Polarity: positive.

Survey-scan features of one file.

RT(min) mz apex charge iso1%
6.35 520.835 3.1e3 - -
6.35 576.655 3.0e3 - -
6.35 365.533 2.9e3 - -
6.35 603.296 1.8e4 1 22
6.35 606.306 1.2e4 - -
6.35 272.666 8.4e3 2 43
6.35 299.169 4.5e3 - -
6.35 504.345 3.9e3 - -
6.36 532.618 5.2e3 - -
6.36 273.166 3.6e3 - -
6.36 623.303 3.0e3 - -
6.36 365.135 6.3e3 1 22
6.36 553.312 5.3e3 - -
6.36 560.409 5.0e3 - -
6.37 473.265 6.7e3 1 24
6.37 509.285 6.2e3 1 28
6.37 435.307 5.4e3 2 47
6.37 488.583 3.6e3 - -
6.37 516.385 8.8e3 1 25
6.37 337.271 7.1e3 1 23
6.37 437.199 5.0e3 - -
6.37 547.235 4.7e3 - -
6.37 315.181 4.1e3 - -
6.37 531.266 3.7e3 1 25
6.37 435.807 3.2e3 - -
6.38 400.546 1.8e4 - -
6.38 428.331 1.4e4 1 21
6.38 465.260 4.9e3 1 26
6.38 495.318 4.8e3 - -
6.38 227.127 3.1e3 - -
6.38 255.144 3.0e3 - -
6.38 147.035 2.9e3 - -
6.38 237.002 2.8e3 - -
6.38 356.279 4.9e3 1 28
6.38 272.933 4.8e3 - -
6.38 231.907 3.0e3 - -
6.38 405.466 2.8e3 - -
6.39 81.521 1.9e4 - -
6.39 317.208 1.5e4 - -
6.39 143.996 9.8e3 - -
6.39 123.040 7.8e3 - -
6.39 255.942 7.3e3 - -
6.39 158.961 3.9e3 - -
6.39 377.209 3.1e3 - -
6.39 139.018 2.9e3 - -
6.39 84.960 1.7e4 - -
6.39 384.306 5.7e3 - -
6.39 239.966 5.1e3 - -
6.39 408.292 4.7e3 1 34
6.39 217.104 3.3e3 - -
6.39 198.940 3.2e3 - -
6.39 125.086 3.1e3 - -
6.39 82.014 3.1e3 - -
6.39 337.106 2.9e3 - -
6.40 142.976 1.7e4 - -
6.40 184.002 6.9e3 - -
6.40 303.231 4.4e3 - -
6.40 232.927 3.8e3 - -
6.40 134.117 3.1e3 - -
6.40 110.009 9.4e3 1 16
6.40 167.011 9.2e3 - -
6.40 128.019 4.7e3 - -
6.40 225.911 4.1e3 - -
6.40 185.115 4.0e3 - -
6.40 229.142 3.2e3 - -
6.41 165.046 2.8e3 - -
6.41 126.989 2.8e3 - -
6.42 151.035 3.6e3 - -
6.42 572.370 3.3e3 - -
6.43 316.231 4.6e3 - -
6.43 507.295 4.4e3 2 40
6.43 301.075 3.0e3 - -
6.43 236.999 2.8e3 - -
6.43 301.609 8.0e3 2 35
6.43 268.633 6.6e3 - -
6.43 548.281 3.0e3 - -
6.43 587.158 2.8e3 - -
6.44 278.604 8.5e3 - -
6.44 782.559 5.9e3 - -
6.44 725.554 5.6e3 - -
6.44 581.251 5.0e3 1 30
6.44 586.239 4.2e3 - -
6.44 491.794 3.4e3 - -
6.44 564.260 3.4e3 1 56
6.44 287.609 3.2e3 - -
6.44 251.642 1.9e4 2 37
6.44 480.817 1.7e4 1 24
6.44 459.244 1.7e4 - -
6.44 498.229 1.6e4 - -
6.44 457.202 1.3e4 1 22
6.44 308.293 1.2e4 1 23
6.44 284.330 1.1e4 - -
6.44 470.382 9.7e3 - -
6.44 536.228 8.9e3 - -
6.44 518.756 6.9e3 - -
6.44 959.606 5.5e3 1 50
6.44 510.266 4.9e3 2 60
6.44 475.413 4.0e3 - -
6.44 252.643 4.0e3 - -
6.44 419.250 3.6e3 - -
6.44 538.222 3.5e3 - -
6.44 516.239 3.2e3 - -
6.44 981.576 2.9e3 - -
6.45 629.313 2.1e4 1 23
6.45 997.554 1.7e4 - -
6.45 644.260 5.4e3 - -
6.45 788.616 3.0e3 - -
6.45 539.278 1.3e4 2 57
6.45 531.291 6.7e3 2 50
6.45 778.927 5.7e3 2 84
6.46 512.316 1.6e4 2 64
6.46 544.757 1.3e4 - -
6.46 508.751 5.7e3 - -
6.46 529.293 4.3e3 2 48
6.46 791.964 4.3e3 2 91
6.46 489.777 3.5e3 - -
6.46 831.449 2.9e3 2 75
6.46 528.363 1.2e4 - -
6.46 757.917 5.2e3 1 40
6.46 368.352 4.4e3 - -
6.46 497.750 3.1e3 - -
6.46 368.881 3.1e3 3 65
6.46 143.954 2.9e3 - -
6.46 274.165 2.7e3 - -
6.47 623.297 2.0e4 1 25
6.47 523.001 1.8e4 - -
6.47 533.342 1.7e4 1 37
6.47 184.073 1.6e4 - -
6.47 955.543 1.2e4 1 43
6.47 282.652 1.0e4 - -
6.47 805.001 1.0e4 2 95
6.47 526.887 9.9e3 - -
6.47 271.650 7.7e3 - -
6.47 240.099 7.4e3 - -
6.47 836.498 7.1e3 2 85
6.47 794.012 5.0e3 2 101
6.47 551.313 4.5e3 - -
6.47 288.638 4.0e3 2 31
6.47 288.138 3.6e3 - -
6.47 304.625 3.2e3 - -
6.47 548.809 3.1e3 2 71
6.47 498.787 2.7e3 - -
6.47 533.842 1.9e4 2 33
6.47 491.310 1.7e4 2 65
6.47 373.870 1.3e4 3 64
6.47 590.329 1.2e4 1 36
6.47 280.959 1.1e4 - -
6.47 550.315 9.3e3 2 43
6.47 518.773 8.9e3 - -
6.47 177.957 8.3e3 - -
6.47 290.639 7.7e3 2 33
6.47 331.621 5.4e3 - -
6.47 759.972 5.1e3 2 84
6.47 844.486 3.6e3 2 104
6.47 737.412 3.3e3 2 52
6.47 828.002 3.3e3 2 106
6.48 457.270 1.7e4 2 43
6.48 552.317 1.4e4 2 61
6.48 438.786 1.3e4 - -
6.48 420.288 8.5e3 1 22
6.48 510.285 7.6e3 2 56
6.48 770.959 6.9e3 2 93
6.48 717.943 5.4e3 2 78
6.48 477.778 5.1e3 - -
6.48 583.811 5.1e3 2 52
6.48 364.262 4.8e3 - -
6.48 736.913 4.4e3 2 74
6.48 591.798 4.1e3 - -
6.48 507.284 3.9e3 - -
6.48 981.608 3.7e3 1 62
6.48 560.807 3.1e3 - -
6.48 583.305 2.9e3 - -
6.48 810.445 2.8e3 2 71
6.48 435.228 2.7e3 - -
6.48 426.567 1.5e4 - -
6.48 456.216 1.3e4 - -
6.48 314.642 1.1e4 2 37
6.48 474.228 7.9e3 - -
6.48 417.235 7.9e3 1 22
6.48 284.292 7.5e3 - -
6.48 508.286 6.6e3 - -
6.48 331.126 6.5e3 - -
6.48 251.149 4.6e3 - -
6.48 230.638 4.2e3 2 42
6.48 509.282 3.8e3 - -
6.48 372.345 3.8e3 - -
6.48 621.272 2.7e3 - -
6.49 257.598 4.7e3 - -
6.49 578.277 3.6e3 1 35
6.49 451.212 3.2e3 - -
6.49 780.991 3.0e3 - -
6.49 260.658 1.3e4 2 27
6.50 480.566 1.4e4 - -
6.50 506.278 5.5e3 - -
6.50 530.321 4.8e3 - -
6.50 612.318 4.8e3 - -
6.50 628.288 4.6e3 - -
6.50 247.630 4.1e3 - -
6.50 260.149 1.2e4 - -
6.50 503.326 9.7e3 - -
